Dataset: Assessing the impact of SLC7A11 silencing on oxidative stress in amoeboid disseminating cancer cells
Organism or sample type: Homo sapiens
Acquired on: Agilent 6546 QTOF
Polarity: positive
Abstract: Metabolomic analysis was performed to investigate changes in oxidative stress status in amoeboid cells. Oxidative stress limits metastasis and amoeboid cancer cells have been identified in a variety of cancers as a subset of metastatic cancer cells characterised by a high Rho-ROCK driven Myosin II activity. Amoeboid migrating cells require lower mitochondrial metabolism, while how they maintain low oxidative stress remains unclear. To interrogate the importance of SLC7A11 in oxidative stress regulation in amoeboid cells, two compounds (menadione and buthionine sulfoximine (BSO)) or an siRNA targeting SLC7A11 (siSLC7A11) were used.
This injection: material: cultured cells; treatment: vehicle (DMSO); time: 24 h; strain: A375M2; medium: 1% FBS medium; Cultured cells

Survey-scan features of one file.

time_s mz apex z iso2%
629 1171.777 6.3e3 2 -
629 1082.543 5.9e3 - -
629 1164.564 5.8e3 - -
629 1248.533 5.6e3 - -
629 1094.068 5.3e3 - -
630 1150.721 8.6e3 - -
630 1159.642 7.8e3 - -
630 1014.741 7.0e3 - -
630 1090.599 6.9e3 - -
630 1085.673 6.6e3 - -
630 1080.325 6.6e3 - -
630 1014.505 6.1e3 2 -
630 1090.541 5.7e3 - -
630 1080.512 5.6e3 - -
630 1157.634 5.3e3 - -
630 1094.054 5.3e3 - -
630 985.297 5.2e3 - -
631 1022.627 5.7e3 - -
632 384.201 2.8e4 2 -
632 745.413 1.9e4 1 -
632 1159.643 6.0e3 - -
632 1014.681 5.5e3 - -
632 1090.672 5.3e3 - -
632 1080.400 5.1e3 - -
634 117.930 1.0e4 - -
636 439.226 1.4e4 - -
636 655.234 1.0e4 1 -
636 414.127 7.9e3 - -
636 269.110 6.0e3 - -
638 406.214 1.9e4 2 -
638 701.487 1.0e4 - -
638 789.439 1.0e4 1 -
639 158.025 1.3e4 - -
639 201.067 8.0e3 - -
639 353.153 6.6e3 - -
639 478.052 5.8e3 - -
640 326.128 3.0e4 1 -
640 327.117 2.9e4 - -
640 184.041 1.3e4 - -
640 295.112 9.7e3 - -
640 386.135 9.6e3 - -
640 197.988 8.9e3 - -
640 181.096 7.4e3 - -
640 231.049 7.0e3 - -
640 166.046 6.7e3 - -
641 370.095 2.8e4 1 -
641 202.051 1.1e4 - -
641 328.111 1.0e4 - -
641 521.303 8.4e3 - -
641 128.069 7.8e3 - -
641 364.080 7.7e3 - -
641 540.041 5.9e3 - -
641 305.108 5.6e3 - -
642 291.092 2.0e4 - -
642 460.250 1.8e4 1 -
642 114.054 7.5e3 - -
642 317.085 7.4e3 - -
642 509.005 7.2e3 - -
642 647.018 6.9e3 - -
642 666.206 6.6e3 - -
642 363.081 5.8e3 - -
643 416.083 3.1e4 1 -
643 835.371 3.0e4 1 -
643 295.094 2.7e4 - -
643 579.233 2.5e4 - -
643 229.152 2.3e4 - -
643 112.111 1.9e4 - -
643 557.250 1.8e4 - -
643 857.354 1.7e4 - -
643 143.080 1.7e4 - -
643 596.261 1.6e4 - -
643 586.028 1.5e4 1 -
643 141.101 1.4e4 - -
643 251.100 1.4e4 - -
643 183.147 1.3e4 - -
643 110.974 1.3e4 - -
643 493.036 1.3e4 - -
643 551.234 1.2e4 - -
643 144.064 1.0e4 - -
643 158.116 1.0e4 - -
643 325.122 8.0e3 - -
643 694.205 7.6e3 - -
643 141.064 6.2e3 - -
643 950.343 6.0e3 - -
643 1135.467 5.9e3 - -
643 341.098 5.9e3 - -
644 410.067 1.8e4 - -
644 428.227 1.1e4 - -
644 113.004 1.0e4 - -
644 574.279 9.5e3 - -
644 212.036 9.3e3 - -
644 833.463 5.4e3 - -
645 398.074 8.6e3 - -
645 283.149 6.9e3 - -
645 461.232 6.5e3 - -
645 328.120 6.1e3 - -
645 360.119 5.7e3 - -
646 348.235 3.1e4 1 -
646 265.102 1.2e4 - -
646 370.217 9.1e3 - -
646 531.215 8.2e3 - -
648 260.183 1.4e4 - -
648 366.076 9.9e3 - -
648 608.008 8.1e3 - -
648 909.358 7.6e3 - -
648 323.144 7.2e3 - -
648 533.303 7.1e3 - -
649 450.240 9.0e3 - -
649 623.974 6.6e3 - -
650 705.209 9.5e3 - -
651 1002.218 1.0e4 - -
651 930.561 9.3e3 - -
651 1002.135 9.0e3 - -
651 1002.287 8.4e3 - -
651 930.774 7.8e3 - -
651 930.912 7.6e3 - -
651 992.437 7.3e3 - -
651 868.655 7.3e3 - -
651 921.969 6.9e3 - -
651 992.672 6.6e3 - -
651 868.585 6.3e3 - -
651 655.232 6.1e3 - -
651 992.585 5.4e3 - -
651 814.554 5.3e3 - -
652 930.632 9.0e3 - -
652 930.693 8.8e3 - -
652 868.726 8.3e3 - -
652 921.772 7.8e3 - -
652 921.556 7.0e3 2 -
652 868.522 6.5e3 3 -
652 868.783 6.3e3 - -
652 921.866 6.2e3 - -
652 1002.371 5.5e3 - -
652 1085.397 5.3e3 - -
653 300.334 1.9e4 - -
653 574.279 1.5e4 - -
653 209.090 8.1e3 - -
653 1001.994 6.7e3 - -
653 992.514 6.5e3 - -
653 877.052 5.7e3 - -
653 930.922 5.1e3 - -
654 835.370 3.2e4 1 -
654 295.094 2.4e4 - -
654 471.056 2.3e4 - -
654 579.232 1.9e4 - -
654 183.147 1.8e4 - -
654 112.111 1.8e4 - -
654 557.250 1.8e4 - -
654 113.070 1.6e4 - -
654 701.488 1.6e4 1 -
654 125.070 1.2e4 - -
654 551.234 1.2e4 - -
654 493.036 1.2e4 - -
654 857.354 1.1e4 - -
654 169.131 1.0e4 - -
654 183.111 9.5e3 - -
654 317.085 9.2e3 - -
654 144.064 7.2e3 - -
654 138.090 6.1e3 - -
654 509.002 6.0e3 - -
654 930.836 5.2e3 - -
655 229.152 1.2e4 - -
655 416.224 1.1e4 - -
656 926.461 5.3e3 - -
657 370.095 1.1e4 - -
657 359.164 8.1e3 - -
657 158.025 8.0e3 - -
657 201.067 5.3e3 - -
658 326.129 2.3e4 - -
658 255.131 1.1e4 - -
658 560.266 6.8e3 - -
658 1011.888 5.4e3 - -
658 934.128 5.2e3 - -
659 277.113 3.4e4 - -
660 452.221 2.8e4 - -
660 304.209 2.5e4 - -
660 216.121 1.6e4 - -
660 1002.368 5.3e3 - -
661 857.456 1.3e4 1 -
662 879.440 8.2e3 1 -
665 533.301 1.4e4 - -
667 1024.440 6.1e3 - -
668 1024.672 5.6e3 - -
669 273.164 2.5e4 - -
670 304.152 7.1e3 - -
670 988.121 6.5e3 - -
670 987.870 5.3e3 - -
670 1034.052 5.2e3 - -
671 304.208 2.1e4 - -
671 169.095 7.8e3 - -
672 297.085 1.7e4 - -
672 275.103 8.4e3 - -
672 878.327 5.6e3 - -
673 1003.746 5.2e3 - -
674 109.942 5.7e3 - -
675 136.930 5.4e3 - -
676 309.124 1.6e4 1 -
677 386.128 1.1e4 - -
678 382.179 8.4e3 - -
678 295.148 6.1e3 - -
